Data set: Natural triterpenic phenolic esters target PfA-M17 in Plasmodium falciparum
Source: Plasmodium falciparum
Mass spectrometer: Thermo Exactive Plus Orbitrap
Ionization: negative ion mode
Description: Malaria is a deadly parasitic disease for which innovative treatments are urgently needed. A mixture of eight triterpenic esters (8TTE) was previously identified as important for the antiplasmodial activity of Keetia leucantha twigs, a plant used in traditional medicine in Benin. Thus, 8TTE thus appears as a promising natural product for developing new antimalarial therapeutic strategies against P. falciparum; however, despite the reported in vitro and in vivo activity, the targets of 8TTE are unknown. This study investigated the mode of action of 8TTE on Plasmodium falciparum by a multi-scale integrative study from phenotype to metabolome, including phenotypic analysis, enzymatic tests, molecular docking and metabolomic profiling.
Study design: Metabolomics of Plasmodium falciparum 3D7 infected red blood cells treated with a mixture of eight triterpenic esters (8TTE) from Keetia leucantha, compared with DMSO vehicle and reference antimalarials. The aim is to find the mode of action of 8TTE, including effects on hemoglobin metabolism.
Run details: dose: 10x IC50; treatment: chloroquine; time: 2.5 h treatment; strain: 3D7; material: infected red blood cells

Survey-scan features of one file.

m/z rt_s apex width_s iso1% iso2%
327.197 972 4.1e5 4 17 -
357.047 972 3.3e5 7 10 -
445.326 974 5.1e5 12 25 -
446.346 974 3.1e5 6 24 -
261.133 975 1.8e6 7 13 -
456.294 975 6.5e5 7 25 3
296.185 975 1.5e6 8 17 -
448.289 977 4.6e5 10 24 -
290.196 977 4.6e5 14 - -
270.170 978 4.6e5 8 15 -
390.248 978 4.6e5 8 20 -
533.414 978 9.8e5 8 30 5
285.217 979 3.6e5 18 19 -
418.279 979 3.9e5 6 23 -
392.264 979 3.3e5 11 22 -
386.253 980 4.2e5 7 22 -
388.232 980 3.7e5 5 21 -
306.191 980 3.2e5 9 18 -
476.368 981 2.2e6 9 26 4
282.146 981 1.0e6 11 14 34
395.290 981 8.4e5 12 24 -
443.311 981 4.8e5 7 23 -
402.248 981 3.4e5 17 24 16
385.269 981 1.2e6 6 22 -
350.217 981 4.3e5 11 18 -
501.333 981 3.5e5 6 27 -
287.196 982 2.4e6 10 15 -
345.238 982 9.1e5 23 20 -
387.285 982 7.8e5 12 - -
315.227 982 3.8e5 17 17 -
457.374 982 3.8e5 9 24 -
515.404 984 5.9e5 12 33 5
314.196 985 1.4e6 8 19 -
268.227 986 2.8e6 8 18 2
270.242 986 1.5e6 8 17 -
517.420 986 4.3e5 20 31 6
299.232 986 4.2e5 17 18 -
264.243 987 7.7e5 11 17 -
258.170 989 3.1e6 7 14 -
420.258 989 1.7e6 7 22 3
296.221 989 4.1e5 9 19 -
274.165 990 1.6e6 9 14 -
531.399 990 3.7e5 6 31 -
259.165 991 1.1e6 12 13 -
357.310 992 3.4e6 14 22 2
393.287 992 3.1e5 15 22 25
447.305 993 5.4e5 6 25 -
427.279 993 3.6e5 7 22 -
459.305 994 2.9e6 7 25 4
472.300 994 5.0e5 7 25 -
570.446 994 8.6e5 7 34 6
440.311 994 5.2e5 7 23 -
413.264 994 3.4e5 5 - -
440.263 994 3.1e5 5 23 -
266.175 995 5.6e5 8 17 -
425.264 995 4.0e5 6 25 -
294.170 995 3.1e5 8 20 -
413.336 996 4.5e5 12 27 -
279.206 996 4.3e5 8 18 -
270.170 997 4.8e5 9 15 -
343.258 999 1.0e6 17 21 -
302.195 999 5.5e5 19 - -
547.430 999 2.5e6 9 32 6
528.435 999 6.3e5 8 30 -
513.424 999 3.9e5 7 32 -
658.571 999 3.5e5 8 39 12
289.164 1001 5.7e5 17 17 -
545.414 1002 7.0e5 6 33 -
344.242 1002 5.0e5 11 20 -
258.133 1006 5.8e5 7 13 -
314.195 1006 1.8e6 8 18 -
359.253 1008 1.8e6 11 20 2
332.260 1008 4.1e5 7 18 -
559.393 1008 7.0e5 9 33 -
533.414 1008 4.2e5 8 31 -
355.258 1009 6.8e5 10 19 -
600.493 1009 5.9e5 8 32 6
586.477 1009 3.1e5 9 30 -
300.244 1010 7.4e5 10 20 -
285.253 1010 8.9e5 14 19 -
345.274 1010 4.6e5 19 - -
601.513 1011 1.6e6 6 38 8
355.295 1011 5.8e5 11 23 -
527.404 1011 3.6e5 7 25 -
656.555 1011 3.3e5 8 41 -
286.165 1012 7.6e5 9 16 -
445.362 1013 4.0e5 9 25 -
459.378 1013 1.8e6 7 28 4
314.268 1013 6.6e5 8 20 -
544.430 1014 5.3e5 7 33 6
351.263 1014 5.2e5 11 - -
303.190 1015 3.2e5 15 13 -
330.227 1016 4.1e5 7 19 -
529.419 1017 2.4e6 7 31 5
316.211 1019 1.8e6 10 18 -
387.284 1019 1.1e6 7 - -
264.136 1019 4.4e5 9 11 31
457.326 1019 4.3e5 6 24 -
426.104 1019 3.9e5 9 16 -
388.268 1019 3.7e5 9 22 -
499.409 1019 3.3e6 7 31 5
429.367 1019 2.5e6 16 26 4
261.133 1019 2.5e6 7 13 -
252.195 1020 6.9e5 8 - -
284.187 1021 1.5e6 6 - -
513.388 1022 2.9e6 8 30 5
443.347 1022 1.1e6 10 29 4
332.260 1022 8.9e5 16 - -
285.189 1023 3.3e5 9 - -
531.399 1024 6.0e5 9 - -
318.190 1025 4.4e5 9 16 -
284.229 1025 3.5e5 4 21 -
497.394 1028 7.8e5 8 30 6
483.414 1029 1.2e6 6 30 5
300.217 1029 5.0e5 16 17 -
457.326 1029 3.5e5 9 27 -
284.257 1030 9.4e5 8 18 -
344.242 1030 4.2e5 10 17 -
513.424 1030 3.7e5 8 30 -
258.133 1031 3.7e6 6 14 1
302.159 1031 6.4e5 8 15 -
487.300 1032 4.0e5 6 28 -
397.305 1033 3.7e6 9 23 2
256.154 1033 1.1e6 20 16 -
286.201 1033 7.2e5 9 16 -
270.207 1033 4.5e5 10 15 -
258.169 1033 9.1e5 8 14 -
337.284 1033 4.5e5 12 24 -
395.289 1037 4.0e5 18 24 -
250.180 1037 6.2e5 7 17 -
368.183 1037 5.3e5 6 18 35
332.206 1038 2.8e6 6 18 -
260.185 1038 3.2e5 9 17 -
392.227 1038 3.1e5 6 20 -
545.342 1040 2.1e6 5 29 6
339.300 1040 9.4e5 13 23 -
271.238 1040 6.2e5 12 16 -
420.285 1040 4.2e5 6 22 -
278.175 1040 2.1e6 8 17 -
338.196 1040 1.1e6 7 19 -
425.300 1040 5.0e5 6 25 -
399.321 1041 2.7e6 12 23 -
552.435 1041 1.7e6 6 33 6
441.295 1041 1.5e6 8 25 3
459.305 1041 1.1e6 8 26 3
491.310 1041 1.0e6 5 33 5
410.073 1041 3.9e5 7 13 -
425.264 1041 1.9e6 5 24 3
371.253 1041 3.6e5 8 25 -
496.373 1041 3.5e5 7 30 -
499.300 1042 3.7e5 6 27 -
353.279 1043 3.0e6 7 22 2
566.414 1043 4.2e5 5 31 -
439.279 1043 5.3e5 7 26 -
509.320 1043 3.2e5 8 29 -
330.227 1044 3.7e5 20 19 -
427.315 1044 3.8e5 6 25 39
296.185 1045 1.0e6 8 18 -
422.300 1045 8.7e5 6 28 -
457.290 1045 4.7e5 8 25 -
428.311 1045 6.3e5 9 24 -
274.201 1047 3.5e6 8 15 -
260.149 1047 1.6e6 6 14 -
485.430 1047 9.2e5 5 31 -
262.165 1047 5.4e5 10 - -
356.206 1047 4.9e5 7 20 -
282.170 1047 4.9e5 7 16 -
302.232 1047 4.1e5 10 20 -
480.415 1048 6.0e5 5 30 -
515.404 1048 3.6e5 5 32 -
499.409 1048 3.8e6 5 30 5
429.367 1048 1.0e6 6 24 -
517.419 1048 3.8e5 6 26 -
316.211 1049 2.5e6 9 18 -
332.260 1049 1.9e6 6 18 4
266.211 1049 7.9e5 6 19 -
457.399 1049 6.3e5 7 30 -
331.263 1049 4.4e5 6 13 77
493.362 1050 4.4e5 5 28 -
268.227 1050 3.3e5 8 - -
284.258 1051 1.1e6 7 19 -
453.440 1051 4.4e5 6 31 -
314.196 1051 2.1e6 9 17 -
282.242 1052 1.4e6 6 18 -
275.025 1052 7.0e5 6 13 35
624.529 1052 4.1e5 5 38 -
497.394 1052 3.2e5 16 30 -
284.185 1053 3.2e6 7 16 -
511.336 1053 7.2e5 6 28 -
564.435 1053 5.7e5 8 - -
523.336 1053 4.3e5 9 35 -
559.357 1053 3.9e5 10 - -
491.346 1053 3.7e5 6 31 -
288.161 1054 3.1e6 6 24 -
385.269 1054 2.4e6 8 24 -
441.331 1054 2.2e6 7 25 -
308.146 1054 1.7e6 6 14 -
332.168 1054 1.7e6 7 15 -
316.175 1054 1.1e6 7 - -
400.232 1054 1.0e6 7 - -
483.305 1054 8.3e5 6 27 -
302.159 1054 6.3e5 7 15 -
402.248 1054 6.2e5 8 - -
413.354 1054 5.4e5 6 - -
289.212 1054 5.1e5 8 - -
541.347 1054 4.9e5 8 33 -
434.301 1054 4.9e5 7 33 -
304.175 1054 4.4e5 18 - -
512.368 1054 3.4e5 10 - -
483.341 1054 3.2e5 9 - -
475.276 1055 1.8e6 5 27 -
278.115 1055 5.1e5 6 - -
526.383 1055 3.6e5 10 36 -
293.178 1055 3.4e5 7 - -
424.089 1055 1.2e6 7 20 -
452.311 1055 8.2e5 5 - -
386.253 1055 6.5e5 8 - -
454.326 1055 6.2e5 8 31 -
466.326 1055 4.9e5 6 - -
470.321 1055 3.3e5 10 30 -
473.321 1056 3.8e6 8 27 -
436.316 1056 2.7e6 7 27 -
459.305 1056 2.7e6 6 24 -
439.280 1056 2.1e6 6 25 -
525.352 1056 1.1e6 7 31 -
331.171 1056 8.2e5 6 8 31
287.164 1056 6.8e5 6 - -
540.363 1056 5.3e5 7 32 -
456.342 1056 5.3e5 7 - -
485.321 1056 3.9e5 9 - -
310.237 1056 3.5e5 8 - -
522.352 1056 8.3e5 6 33 -
471.341 1056 8.3e5 7 29 -
543.399 1056 7.4e5 6 34 -
262.120 1056 4.3e5 6 - -
257.149 1056 3.2e5 6 - -
457.326 1057 2.4e6 7 26 4
306.190 1057 2.0e6 16 17 -
425.300 1057 4.7e5 9 29 -
327.191 1057 3.2e5 11 - -
484.337 1057 3.8e5 8 33 -
510.389 1058 1.2e6 9 32 -
286.165 1058 9.0e5 12 12 -
423.285 1058 8.0e5 6 25 -
467.310 1058 5.3e5 8 - -
515.331 1058 4.9e5 14 33 -
471.305 1059 3.8e6 10 26 4
258.170 1059 8.8e5 11 16 -
566.451 1059 5.7e5 13 - -
294.242 1059 3.4e5 7 19 -
513.352 1059 3.2e5 10 - -
300.217 1060 1.0e6 7 18 -
545.415 1060 5.2e5 6 33 -
296.258 1060 4.8e5 6 20 -
636.493 1060 3.4e5 6 42 -
326.268 1060 3.3e5 7 22 -
358.258 1060 6.9e5 6 20 -
329.243 1060 3.4e5 19 - -
356.279 1060 3.3e5 6 - -
353.279 1061 2.6e6 6 21 -
507.341 1061 2.6e6 6 32 5
253.154 1061 8.8e5 5 15 -
371.289 1061 3.2e5 18 21 -
460.290 1061 8.1e5 5 25 -
262.180 1062 4.8e5 9 - -
496.326 1062 4.1e5 5 24 -
368.242 1062 7.7e5 7 20 -
469.362 1062 5.8e5 9 28 -
339.300 1062 4.9e5 11 23 -
444.295 1062 3.9e5 6 27 -
626.435 1062 3.9e5 5 36 -
501.316 1063 4.4e5 7 30 -
332.170 1064 1.5e6 6 17 -
360.201 1064 4.0e5 6 - -
308.125 1064 2.0e6 7 15 34
502.347 1064 1.1e6 5 28 -
264.159 1064 9.6e5 7 20 -
324.180 1064 5.9e5 7 20 -
485.285 1064 5.9e5 7 25 -
432.258 1065 8.9e5 7 23 -
271.154 1065 6.4e5 10 21 -
446.237 1065 4.7e5 7 23 -
458.358 1065 3.9e5 6 26 -
527.295 1065 3.8e5 6 28 -
515.295 1065 1.0e6 5 29 -
460.253 1066 4.4e5 5 23 -
487.300 1066 3.5e5 6 28 -
270.206 1067 1.3e6 9 18 -
385.305 1068 1.9e6 12 23 -
282.206 1068 1.3e6 7 18 -
343.258 1069 2.5e6 22 20 -
268.154 1069 9.4e5 6 15 -
340.247 1069 8.4e5 9 21 -
356.242 1069 1.0e6 7 20 -
427.352 1069 1.0e6 5 28 -
411.321 1069 7.3e5 6 24 -
408.273 1069 6.3e5 6 24 -
283.238 1069 3.9e5 9 - -
374.253 1069 3.8e5 6 22 -
526.420 1069 3.3e5 9 34 -
299.269 1070 2.7e6 9 17 -
342.263 1070 3.7e5 5 - -
360.237 1071 1.5e6 5 19 -
282.242 1071 1.1e6 6 18 -
369.274 1071 4.2e5 9 - -
573.409 1072 1.9e6 6 32 6
284.186 1072 1.3e6 6 19 -
515.440 1072 3.2e5 8 34 -
533.414 1072 1.7e6 5 31 -
547.430 1072 9.4e5 5 34 -
406.277 1072 6.8e5 5 16 -
600.529 1072 4.8e5 5 34 -
327.263 1072 3.7e5 7 - -
353.279 1073 1.6e6 7 24 -
270.133 1073 1.1e6 5 - -
384.237 1073 6.2e5 5 23 -
581.450 1073 6.0e5 6 35 -
320.206 1073 4.8e5 10 19 -
601.513 1073 1.2e6 4 35 -
344.242 1073 6.2e5 7 - -
545.414 1073 5.6e5 6 27 -
530.404 1073 5.3e5 4 29 -
362.270 1073 5.0e5 6 - -
459.378 1073 4.6e5 7 25 -
260.149 1074 1.5e6 6 14 -
301.211 1074 1.0e6 8 20 -
558.445 1074 4.2e5 8 - -
557.414 1074 2.7e6 5 38 6
585.518 1074 1.9e6 4 38 8
529.419 1074 1.8e6 12 32 -
289.164 1074 1.3e6 7 12 -
344.206 1074 9.2e5 7 15 -
526.456 1074 8.5e5 6 37 -
483.305 1074 5.6e5 6 30 -
509.429 1074 5.5e5 6 29 28
496.398 1074 4.5e5 4 - -
598.477 1074 4.4e5 12 42 -
544.430 1074 4.0e5 4 - -
510.425 1074 3.9e5 5 40 -
567.435 1074 3.2e5 10 - -
559.430 1074 3.1e5 5 - -
640.560 1074 3.1e5 9 - -
514.408 1075 1.8e6 5 33 -
390.282 1075 1.5e6 7 17 -
584.534 1075 9.8e5 5 43 -
568.502 1075 8.7e5 6 36 -
599.461 1075 7.8e5 5 32 -
543.398 1075 6.3e5 7 32 -
460.362 1075 6.2e5 8 30 -
545.450 1075 4.8e5 5 - -
584.460 1075 3.1e5 4 - -
497.393 1075 3.1e5 7 - -
443.383 1076 2.7e6 7 30 -
511.409 1076 2.0e6 6 32 -
366.260 1076 1.2e6 10 22 -
285.252 1076 1.1e6 3 - -
583.466 1076 7.9e5 7 24 -
499.409 1076 6.7e5 11 28 -
326.232 1076 6.1e5 7 25 -
458.346 1076 6.0e5 7 26 -
304.174 1076 5.6e5 7 - -
254.175 1076 5.1e5 18 - -
380.245 1076 4.4e5 6 - -
457.362 1076 4.0e5 10 - -
300.261 1076 3.8e5 5 - -
610.549 1076 3.6e5 6 - -
571.357 1076 3.2e5 6 - -
531.435 1076 1.8e6 7 33 -
344.279 1076 8.6e5 7 - -
591.505 1076 7.8e5 6 44 -
389.286 1076 7.6e5 7 - -
555.434 1076 7.3e5 6 40 -
528.435 1076 6.9e5 8 40 -
482.203 1076 4.9e5 7 - -
252.195 1076 4.4e5 6 - -
302.159 1076 4.2e5 8 - -
481.398 1076 3.2e5 6 - -
622.549 1076 3.1e5 6 38 -
337.284 1076 3.1e5 16 - -
320.234 1076 3.1e5 6 - -
527.404 1077 3.1e6 6 31 6
543.435 1077 2.0e6 5 28 -
289.211 1077 1.8e6 7 15 -
514.456 1077 1.7e6 5 35 -
351.263 1077 1.6e6 6 25 -
653.555 1077 1.1e6 5 36 -
582.482 1077 5.1e5 7 33 -
444.367 1077 3.9e5 6 - -
587.461 1077 3.6e5 13 40 -
314.268 1077 3.4e5 12 - -
428.310 1077 3.8e6 7 25 3
497.430 1077 3.2e6 10 - -
542.451 1077 2.6e6 6 34 4
597.409 1077 8.4e5 4 40 -
516.424 1077 4.2e5 6 - -
486.316 1077 3.7e5 7 - -
458.274 1077 3.6e5 5 - -
499.336 1077 3.6e5 6 - -
541.383 1078 1.1e6 5 33 -
487.300 1078 5.1e5 8 - -
